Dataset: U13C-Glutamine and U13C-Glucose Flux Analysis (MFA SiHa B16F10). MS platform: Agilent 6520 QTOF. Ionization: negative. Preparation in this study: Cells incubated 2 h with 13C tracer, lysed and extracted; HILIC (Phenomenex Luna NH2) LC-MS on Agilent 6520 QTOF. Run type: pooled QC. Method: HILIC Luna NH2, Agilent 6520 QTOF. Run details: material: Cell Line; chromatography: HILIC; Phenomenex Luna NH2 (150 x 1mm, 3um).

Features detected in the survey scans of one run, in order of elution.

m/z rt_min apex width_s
369.294 3.83 1.5e3 29
515.328 3.83 1.4e3 26
295.265 3.83 1.3e3 13
228.066 3.83 1.3e3 32
201.024 3.83 1.2e3 15
759.556 3.85 3.9e3 14
301.216 3.85 3.6e3 24
778.554 3.85 3.3e3 81
377.234 3.85 2.6e3 26
803.564 3.85 2.6e3 50
271.228 3.85 2.3e3 15
305.038 3.85 1.8e3 13
220.057 3.85 1.7e3 89
286.099 3.85 1.4e3 7
291.095 3.85 1.4e3 17
290.055 3.85 1.3e3 22
740.535 3.85 1.3e3 12
61.989 3.85 1.2e3 40
686.476 3.87 3.7e3 30
859.611 3.87 3.2e3 29
838.560 3.87 2.6e3 34
401.128 3.87 1.5e3 67
224.088 3.87 1.4e3 21
251.089 3.87 1.2e3 11
758.560 3.88 3.6e3 24
241.073 3.88 3.2e3 23
436.299 3.88 2.5e3 12
353.148 3.88 2.3e3 19
814.559 3.88 2.3e3 40
365.141 3.88 1.3e3 9
267.233 3.90 3.0e3 24
728.522 3.90 1.3e3 37
245.097 3.90 1.2e3 9
841.567 3.90 1.2e3 30
381.248 3.90 1.1e3 12
833.626 3.92 2.0e3 11
277.217 3.92 1.6e3 15
353.214 3.92 1.3e3 25
214.092 3.92 1.2e3 4
839.564 3.93 1.6e3 30
243.070 3.93 1.6e3 8
398.121 3.93 1.3e3 48
766.558 3.93 1.1e3 7
91.032 3.95 1.5e3 48
226.071 3.95 1.4e3 18
263.259 3.95 1.4e3 23
477.309 3.95 1.3e3 13
131.039 3.97 3.8e3 38
698.556 3.97 3.6e3 30
481.313 3.97 2.0e3 16
245.093 3.97 1.2e3 7
707.508 3.97 1.2e3 7
299.137 3.98 3.9e3 46
265.038 3.98 3.9e3 23
261.252 3.98 1.9e3 17
724.508 3.98 1.8e3 45
840.560 3.98 1.4e3 37
240.076 3.98 1.2e3 10
259.246 4.00 2.1e3 20
885.619 4.00 1.5e3 16
508.289 4.00 1.1e3 8
499.372 4.00 1.1e3 16
554.190 4.02 1.9e3 52
705.511 4.02 1.7e3 26
377.151 4.03 3.3e3 51
484.235 4.03 3.3e3 7
284.165 4.03 1.2e3 13
535.302 4.03 1.1e3 19
433.280 4.05 1.3e3 27
183.074 4.05 1.2e3 63
195.138 4.05 1.2e3 24
288.053 4.07 2.5e3 99
263.005 4.07 1.5e3 5
847.608 4.07 1.5e3 19
216.038 4.07 1.2e3 14
547.171 4.08 3.2e3 61
353.143 4.08 2.6e3 7
712.491 4.08 2.0e3 30
251.202 4.08 1.7e3 24
465.312 4.08 1.7e3 8
226.019 4.08 1.4e3 17
380.160 4.10 2.4e3 27
242.220 4.10 1.7e3 27
439.299 4.10 1.7e3 21
562.190 4.10 1.6e3 30
433.286 4.10 1.4e3 12
131.193 4.10 1.2e3 7
565.228 4.12 3.5e3 75
298.246 4.12 1.5e3 12
815.565 4.12 1.3e3 36
131.037 4.13 4.0e3 19
376.146 4.13 2.9e3 34
398.120 4.13 1.4e3 13
166.059 4.13 1.4e3 54
420.151 4.13 1.4e3 34
569.212 4.13 1.4e3 25
325.182 4.13 1.2e3 10
567.199 4.15 3.1e3 36
100.031 4.15 2.5e3 92
563.194 4.15 2.1e3 44
